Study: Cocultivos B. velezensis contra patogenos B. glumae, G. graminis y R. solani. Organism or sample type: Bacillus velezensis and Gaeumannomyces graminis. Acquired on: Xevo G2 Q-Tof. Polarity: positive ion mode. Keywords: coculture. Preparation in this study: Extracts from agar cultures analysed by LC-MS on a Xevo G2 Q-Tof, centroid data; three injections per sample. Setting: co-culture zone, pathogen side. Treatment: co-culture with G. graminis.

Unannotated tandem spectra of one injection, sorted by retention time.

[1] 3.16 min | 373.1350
343.088 / 100%
183.032 / 14%
344.088 / 13%
300.068 / 10%
211.029 / 10%
271.064 / 9%
297.080 / 9%
328.061 / 8%
285.041 / 6%
135.048 / 5%
315.095 / 4%
272.067 / 3%
283.064 / 3%
325.076 / 3%
345.097 / 3%

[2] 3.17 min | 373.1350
343.088 / 100%
344.089 / 17%
271.064 / 15%
211.028 / 14%
183.032 / 12%
300.065 / 11%
297.081 / 10%
229.050 / 5%
328.086 / 4%
315.092 / 4%
328.059 / 4%
184.025 / 4%
127.041 / 4%
254.060 / 4%
135.048 / 3%
214.064 / 3%

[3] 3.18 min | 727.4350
121.068 / 100%
105.073 / 77%
133.088 / 32%
147.083 / 24%
89.061 / 24%
149.102 / 14%
131.089 / 8%
209.121 / 8%
103.056 / 7%
91.056 / 7%
122.075 / 7%
165.094 / 6%
119.053 / 5%
104.050 / 5%
175.110 / 5%
119.085 / 5%
106.077 / 5%
225.131 / 5%
223.112 / 4%
93.075 / 3%
150.100 / 3%
135.085 / 3%
77.043 / 3%
224.128 / 3%

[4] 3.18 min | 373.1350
343.086 / 100%
300.064 / 17%
297.084 / 10%
344.092 / 10%
183.030 / 8%
271.065 / 7%
211.031 / 7%
135.046 / 6%
283.070 / 4%
315.092 / 4%
272.070 / 4%
299.057 / 4%
328.071 / 4%

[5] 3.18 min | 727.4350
105.072 / 100%
121.069 / 65%
89.064 / 26%
133.089 / 24%
147.082 / 13%
103.057 / 12%
93.074 / 11%
79.052 / 11%
149.102 / 10%
129.077 / 9%
131.086 / 9%
87.049 / 8%
119.057 / 7%
197.104 / 6%
269.159 / 6%
177.107 / 5%
77.043 / 5%
132.092 / 4%
165.096 / 4%
225.136 / 4%
131.100 / 3%
182.108 / 3%

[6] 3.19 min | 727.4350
105.073 / 100%
121.068 / 91%
89.062 / 35%
147.085 / 14%
133.089 / 13%
131.089 / 12%
149.099 / 12%
91.058 / 11%
122.071 / 10%
134.085 / 9%
195.119 / 8%
106.076 / 7%
636.718 / 7%
224.117 / 7%
103.058 / 6%
93.073 / 6%
119.088 / 5%
77.040 / 5%
208.083 / 4%
123.075 / 4%
199.150 / 4%
165.106 / 4%
87.047 / 3%
207.125 / 3%
135.080 / 3%
223.117 / 3%
90.072 / 3%
128.063 / 3%

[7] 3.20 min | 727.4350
121.067 / 100%
105.073 / 77%
89.063 / 46%
149.104 / 18%
131.087 / 17%
133.093 / 13%
93.074 / 13%
147.080 / 13%
87.048 / 11%
269.161 / 7%
129.070 / 7%
79.057 / 6%
157.103 / 5%
209.124 / 5%
224.987 / 4%
119.094 / 4%
149.090 / 3%
315.131 / 3%

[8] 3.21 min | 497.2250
135.083 / 100%
173.100 / 46%
174.104 / 39%
209.122 / 32%
341.169 / 19%
107.051 / 18%
95.053 / 12%
437.209 / 11%
423.187 / 9%
145.067 / 8%
105.069 / 7%
135.033 / 7%
292.113 / 7%
191.108 / 7%
238.096 / 7%
414.179 / 6%
286.133 / 6%
133.055 / 6%
175.051 / 6%
210.130 / 6%
227.130 / 6%
175.153 / 6%
184.125 / 6%
249.129 / 6%
148.056 / 5%
165.956 / 5%
213.131 / 5%
280.158 / 5%
111.066 / 5%
137.020 / 5%
274.980 / 5%
348.086 / 5%
437.241 / 5%
459.266 / 5%

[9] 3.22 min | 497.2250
135.083 / 100%
173.098 / 54%
437.192 / 32%
107.051 / 16%
145.107 / 16%
209.121 / 16%
108.056 / 14%
97.025 / 14%
497.221 / 11%
210.120 / 10%
220.100 / 10%
438.939 / 9%
238.092 / 8%
277.072 / 8%
169.995 / 8%
423.183 / 5%
436.525 / 5%
275.181 / 5%
258.120 / 5%
79.060 / 4%
109.108 / 4%
294.065 / 4%
105.072 / 4%
161.090 / 4%
222.223 / 4%
365.160 / 4%
92.989 / 4%
103.057 / 4%
136.087 / 4%
136.097 / 4%
145.065 / 4%
178.149 / 4%
209.142 / 4%
249.129 / 4%
267.130 / 4%
438.206 / 4%

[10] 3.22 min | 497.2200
135.082 / 100%
209.121 / 83%
173.101 / 67%
437.189 / 22%
268.211 / 13%
208.031 / 12%
136.090 / 11%
145.071 / 10%
424.176 / 10%
107.056 / 9%
300.093 / 9%
337.124 / 8%
424.196 / 8%
437.209 / 8%
241.245 / 6%
344.820 / 6%
105.072 / 6%
191.145 / 6%
131.077 / 6%
174.111 / 6%
136.082 / 5%
171.098 / 5%
175.098 / 5%
339.165 / 5%
437.247 / 5%
256.070 / 5%
280.144 / 5%
437.345 / 5%
127.054 / 5%
135.846 / 5%
159.084 / 5%
281.063 / 5%
423.177 / 5%
119.060 / 5%
325.148 / 5%
288.099 / 4%

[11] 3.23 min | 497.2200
135.086 / 100%
173.098 / 67%
136.088 / 28%
423.193 / 19%
174.107 / 18%
438.199 / 16%
209.116 / 13%
107.053 / 10%
210.131 / 9%
116.055 / 8%
145.103 / 8%
91.054 / 7%
117.077 / 7%
332.856 / 7%
437.225 / 7%
173.198 / 7%
214.897 / 6%
119.088 / 6%
425.176 / 6%
397.760 / 6%
292.221 / 5%
203.087 / 5%
198.035 / 5%
326.801 / 5%
397.929 / 5%
234.125 / 4%
111.049 / 4%
213.094 / 4%
354.180 / 4%
85.037 / 4%
143.089 / 4%
131.089 / 4%
310.118 / 4%
466.114 / 4%
145.071 / 4%
437.189 / 4%

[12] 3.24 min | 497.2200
135.085 / 100%
173.095 / 63%
136.085 / 36%
209.126 / 26%
174.100 / 23%
173.106 / 22%
497.215 / 21%
107.054 / 21%
423.193 / 20%
437.212 / 18%
399.108 / 16%
209.114 / 14%
79.054 / 14%
145.070 / 11%
209.157 / 8%
437.182 / 8%
196.121 / 7%
437.986 / 7%
293.168 / 7%
72.082 / 6%
157.067 / 6%
232.088 / 6%
264.121 / 6%
251.111 / 6%
162.105 / 6%
311.194 / 5%
438.219 / 5%
91.058 / 5%
131.055 / 5%
161.143 / 5%
425.184 / 5%
438.187 / 5%
481.403 / 5%
249.096 / 4%
276.073 / 4%
344.208 / 4%

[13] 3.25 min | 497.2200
135.084 / 100%
107.053 / 32%
173.104 / 25%
209.122 / 21%
424.189 / 17%
437.208 / 16%
312.115 / 15%
391.196 / 9%
450.833 / 7%
423.166 / 7%
160.083 / 7%
438.196 / 6%
111.041 / 5%
136.086 / 5%
95.055 / 5%
100.079 / 5%
235.087 / 5%
111.053 / 4%
353.159 / 4%
432.413 / 4%
137.098 / 4%
292.111 / 4%
299.129 / 4%
425.195 / 4%
455.336 / 4%
145.059 / 4%
215.040 / 4%
252.943 / 4%
263.146 / 4%
97.103 / 4%
147.084 / 4%
159.056 / 4%
181.116 / 4%
249.125 / 4%
288.168 / 4%
336.202 / 4%

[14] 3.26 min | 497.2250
135.086 / 100%
173.098 / 44%
209.125 / 29%
107.050 / 18%
174.108 / 15%
136.089 / 11%
402.814 / 10%
423.178 / 10%
438.200 / 8%
226.839 / 7%
350.390 / 7%
437.187 / 7%
143.097 / 5%
88.026 / 5%
191.113 / 5%
373.221 / 5%
145.062 / 5%
188.079 / 5%
201.128 / 5%
282.166 / 5%
100.077 / 4%
293.154 / 4%
424.188 / 4%
247.156 / 4%
307.235 / 4%
209.087 / 4%
425.198 / 4%
97.101 / 4%
121.030 / 4%
107.036 / 4%

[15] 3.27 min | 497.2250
135.085 / 100%
209.111 / 47%
180.080 / 28%
173.098 / 21%
107.054 / 19%
311.151 / 9%
174.096 / 9%
173.090 / 9%
174.107 / 8%
244.024 / 8%
173.106 / 7%
293.155 / 7%
210.987 / 6%
191.117 / 6%
437.177 / 6%
147.085 / 6%
163.040 / 6%
256.142 / 6%
107.048 / 6%
159.028 / 6%
230.984 / 6%
261.151 / 6%
286.091 / 6%
342.821 / 6%
349.130 / 6%
105.072 / 5%
108.054 / 5%
158.087 / 5%
215.038 / 5%
221.101 / 5%
224.108 / 5%
273.051 / 5%
403.377 / 5%
423.179 / 5%

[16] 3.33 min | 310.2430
209.879 / 100%
227.887 / 28%
210.883 / 21%
245.900 / 10%
211.876 / 8%
268.902 / 6%
167.060 / 5%
250.909 / 5%
192.873 / 4%

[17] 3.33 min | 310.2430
209.877 / 100%
227.890 / 32%
210.880 / 18%
211.873 / 7%
268.924 / 4%
192.875 / 3%
245.895 / 3%

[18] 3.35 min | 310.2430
209.877 / 100%
227.888 / 33%
210.881 / 30%
211.875 / 13%
245.897 / 8%
228.895 / 6%
104.060 / 5%
268.912 / 4%

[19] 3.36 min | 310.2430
209.878 / 100%
227.890 / 29%
210.883 / 23%
211.878 / 13%
250.898 / 9%
210.866 / 7%
228.890 / 6%
162.089 / 6%
229.891 / 5%
268.917 / 4%
245.900 / 4%

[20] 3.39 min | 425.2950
425.293 / 100%
320.879 / 12%
131.101 / 11%
257.142 / 11%
349.823 / 8%
228.082 / 8%
336.241 / 7%
348.802 / 6%
253.091 / 5%
269.181 / 5%
117.064 / 5%
295.190 / 5%
338.890 / 5%
139.043 / 5%
235.133 / 5%
208.188 / 4%
172.126 / 4%
347.820 / 4%
369.238 / 4%
116.060 / 4%
137.100 / 4%

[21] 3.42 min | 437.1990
437.199 / 100%
105.074 / 12%
100.109 / 5%
379.853 / 5%
127.044 / 4%
93.074 / 4%
335.812 / 4%
111.048 / 3%
303.136 / 3%
106.075 / 3%
358.897 / 2%
129.073 / 2%
209.058 / 2%
422.154 / 2%
212.055 / 2%
130.061 / 2%
422.239 / 2%
105.033 / 2%
171.068 / 2%
372.838 / 2%
91.057 / 2%
175.064 / 2%
215.091 / 2%
359.344 / 2%
365.192 / 2%
121.061 / 2%
122.072 / 2%
397.169 / 2%

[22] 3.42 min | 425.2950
425.297 / 100%
347.826 / 27%
337.246 / 25%
301.167 / 15%
277.140 / 7%
115.065 / 6%
330.835 / 6%
136.073 / 6%
149.027 / 6%
281.211 / 6%
209.104 / 5%
298.142 / 5%
314.167 / 5%

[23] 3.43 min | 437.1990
437.196 / 100%
105.075 / 24%
121.069 / 19%
396.829 / 12%
193.166 / 10%
103.054 / 8%
214.079 / 7%
417.898 / 6%
91.055 / 6%
158.074 / 6%
270.250 / 6%
396.862 / 6%
105.064 / 5%
303.122 / 5%
135.082 / 5%
199.094 / 5%
199.189 / 5%
359.832 / 5%

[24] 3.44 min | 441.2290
441.230 / 100%
127.037 / 12%
145.061 / 10%
338.852 / 8%
408.242 / 8%
347.833 / 7%
411.229 / 6%
98.031 / 5%
412.322 / 5%
337.162 / 5%
136.059 / 5%
112.056 / 4%
191.088 / 4%
111.041 / 4%
202.117 / 4%
338.174 / 4%
345.833 / 4%
322.092 / 3%
384.927 / 3%
85.108 / 3%
174.066 / 3%
356.197 / 3%
108.060 / 3%
151.058 / 3%
250.075 / 3%
84.081 / 3%
105.073 / 3%
207.084 / 3%
210.967 / 3%
291.124 / 3%
126.073 / 3%

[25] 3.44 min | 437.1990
437.202 / 100%
121.071 / 19%
117.076 / 8%
153.075 / 8%
178.049 / 6%
111.041 / 5%
167.171 / 5%
273.017 / 5%
148.090 / 5%
200.117 / 5%
203.094 / 5%
168.025 / 5%
403.214 / 5%
357.158 / 4%
373.150 / 4%
382.785 / 4%
103.059 / 4%
62.990 / 4%
119.043 / 4%
303.119 / 4%
354.228 / 4%
415.811 / 4%

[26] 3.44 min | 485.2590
485.259 / 100%
142.061 / 12%
171.061 / 9%
83.006 / 7%
155.066 / 6%
349.829 / 6%
342.783 / 5%
112.059 / 5%
133.105 / 5%
177.054 / 5%
240.152 / 5%
443.235 / 5%
112.050 / 5%
181.069 / 4%
68.028 / 4%
180.087 / 4%
159.042 / 4%
391.804 / 4%
83.014 / 3%
187.082 / 3%
307.014 / 3%
145.009 / 3%
235.141 / 3%
360.155 / 3%
145.072 / 3%
146.098 / 3%
179.118 / 3%
326.910 / 3%
111.040 / 3%
164.121 / 3%
215.103 / 3%
111.091 / 3%
159.127 / 3%
353.086 / 3%

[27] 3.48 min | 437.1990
437.197 / 100%
303.123 / 16%
172.130 / 10%
138.070 / 5%
189.128 / 5%
170.035 / 5%
185.122 / 5%
419.243 / 5%
262.086 / 5%
133.066 / 4%
336.292 / 4%
171.154 / 4%
324.332 / 4%
178.000 / 4%
238.064 / 4%
304.124 / 4%
116.057 / 4%
121.071 / 4%
144.958 / 4%
138.096 / 4%
246.147 / 4%
336.874 / 4%
184.041 / 3%
213.112 / 3%
278.175 / 3%
288.103 / 3%

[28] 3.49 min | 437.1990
437.201 / 100%
84.055 / 11%
210.089 / 11%
105.957 / 10%
229.063 / 9%
186.087 / 9%
106.074 / 6%
105.080 / 6%
157.043 / 6%
151.116 / 6%
260.848 / 6%
304.127 / 6%
132.091 / 6%
169.019 / 6%
372.242 / 6%
245.154 / 5%
303.129 / 5%
374.272 / 5%
123.116 / 5%
138.079 / 5%
236.092 / 5%
77.042 / 5%
161.096 / 5%

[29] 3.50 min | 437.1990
437.196 / 100%
303.117 / 8%
397.841 / 8%
304.132 / 7%
280.202 / 6%
134.098 / 5%
213.019 / 4%
286.883 / 4%
149.138 / 4%
260.114 / 4%
246.101 / 4%
290.111 / 4%
159.042 / 4%
159.088 / 4%
162.108 / 4%
165.095 / 4%
201.080 / 4%
403.171 / 4%
138.066 / 3%
162.060 / 3%
199.098 / 3%
387.241 / 3%

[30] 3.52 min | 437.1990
437.197 / 100%
207.128 / 14%
142.005 / 12%
304.128 / 10%
254.248 / 8%
179.140 / 7%
392.275 / 7%
251.068 / 6%
303.118 / 6%
146.098 / 5%
234.898 / 5%
226.075 / 5%
398.851 / 5%
142.071 / 5%
253.206 / 5%
298.965 / 5%
338.870 / 5%
148.032 / 4%
407.200 / 4%
132.088 / 4%
163.037 / 4%
263.107 / 4%
352.326 / 4%

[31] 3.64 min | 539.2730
407.225 / 100%
408.227 / 20%
485.777 / 11%
202.124 / 6%
243.132 / 6%
217.119 / 6%
166.136 / 6%
363.192 / 6%
332.211 / 4%
364.221 / 4%
123.085 / 4%
106.039 / 4%
117.073 / 4%
115.059 / 3%
121.107 / 3%
155.071 / 3%
95.087 / 3%
91.127 / 3%
117.052 / 3%
237.225 / 3%

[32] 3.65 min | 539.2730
407.224 / 100%
408.230 / 19%
363.205 / 13%
364.204 / 9%
214.094 / 6%
389.201 / 6%
224.796 / 5%
117.071 / 5%
287.911 / 5%
132.067 / 5%
155.037 / 4%
213.089 / 4%
119.093 / 4%
115.049 / 3%
131.052 / 3%

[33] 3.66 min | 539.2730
407.227 / 100%
408.230 / 31%
363.185 / 21%
199.081 / 16%
155.032 / 12%
241.089 / 10%
363.205 / 10%
115.084 / 9%
364.218 / 6%
95.084 / 5%
195.125 / 5%
205.111 / 5%
217.123 / 5%
154.076 / 5%
409.245 / 4%
487.743 / 4%
116.055 / 4%
198.102 / 4%
141.073 / 4%
166.079 / 4%
148.117 / 4%
463.252 / 4%
371.201 / 3%
389.173 / 3%
216.071 / 3%
135.010 / 3%
157.067 / 3%

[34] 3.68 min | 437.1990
437.198 / 100%
303.126 / 11%
268.932 / 6%
311.008 / 5%
118.078 / 4%
301.960 / 4%
283.971 / 3%
217.123 / 3%
169.058 / 3%
290.793 / 2%
261.115 / 2%
276.742 / 2%
260.077 / 2%
138.095 / 2%
107.051 / 2%
212.040 / 2%
252.245 / 2%
157.061 / 2%
270.239 / 2%
304.121 / 2%
202.123 / 1%
211.095 / 1%
391.691 / 1%
410.245 / 1%
256.881 / 1%
310.815 / 1%

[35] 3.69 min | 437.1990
437.196 / 100%
303.135 / 10%
175.044 / 8%
242.050 / 8%
380.883 / 6%
338.816 / 6%
301.975 / 5%
227.185 / 4%
268.953 / 3%
352.804 / 3%
145.986 / 3%
156.971 / 3%
382.177 / 3%
102.063 / 3%
155.091 / 3%
223.113 / 3%
136.014 / 3%
268.930 / 3%
59.992 / 2%
133.103 / 2%
173.130 / 2%
370.979 / 2%
105.073 / 2%
120.085 / 2%

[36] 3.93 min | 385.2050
287.855 / 100%
305.882 / 11%
305.866 / 11%
121.100 / 7%
345.097 / 7%
287.823 / 6%
357.271 / 5%
338.135 / 5%
162.008 / 4%
276.922 / 4%
288.865 / 4%
219.111 / 4%
128.987 / 4%
159.049 / 4%
173.100 / 4%
127.061 / 4%
257.080 / 4%
305.858 / 4%
306.847 / 4%

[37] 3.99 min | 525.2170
465.197 / 100%
117.059 / 86%
525.225 / 46%
173.097 / 29%
145.067 / 20%
428.809 / 11%
467.213 / 9%
496.887 / 9%
175.106 / 8%
121.110 / 8%
147.082 / 8%
242.260 / 8%
233.132 / 8%
240.242 / 8%
466.216 / 8%
425.796 / 7%
82.068 / 7%
230.121 / 7%
485.219 / 7%
465.406 / 6%
250.144 / 6%
162.996 / 5%
281.830 / 5%
294.163 / 5%
118.066 / 5%
144.061 / 5%
170.095 / 5%
220.126 / 5%
407.242 / 5%
147.026 / 5%
249.083 / 5%
88.076 / 5%
131.059 / 5%
157.092 / 5%
247.154 / 5%
276.107 / 5%

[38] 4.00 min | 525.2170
465.198 / 100%
173.099 / 43%
117.057 / 38%
174.102 / 11%
234.097 / 10%
135.072 / 10%
467.197 / 8%
466.204 / 7%
242.250 / 6%
466.226 / 6%
107.057 / 5%
466.185 / 5%
441.254 / 5%
390.785 / 5%
291.238 / 4%
212.236 / 4%
465.270 / 4%
499.454 / 4%
334.286 / 4%
243.106 / 3%
233.114 / 3%
118.065 / 3%
159.109 / 3%

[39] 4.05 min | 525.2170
465.195 / 100%
525.216 / 71%
117.059 / 55%
173.101 / 50%
466.203 / 24%
135.085 / 10%
215.059 / 9%
467.189 / 7%
366.157 / 6%
456.359 / 5%
155.095 / 5%
129.073 / 4%
182.955 / 4%
205.081 / 3%
379.068 / 3%
144.064 / 3%

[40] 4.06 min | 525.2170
465.199 / 100%
525.219 / 42%
173.101 / 38%
466.189 / 19%
293.151 / 10%
398.749 / 9%
117.060 / 6%
458.041 / 5%
117.051 / 5%
128.053 / 5%
232.078 / 5%
286.268 / 4%
306.139 / 4%
155.088 / 3%
135.091 / 3%
105.080 / 3%
133.065 / 3%
145.120 / 3%
312.923 / 3%
390.797 / 3%
466.072 / 3%
467.211 / 3%
186.060 / 3%
200.098 / 3%
264.097 / 3%
277.131 / 3%
285.958 / 3%
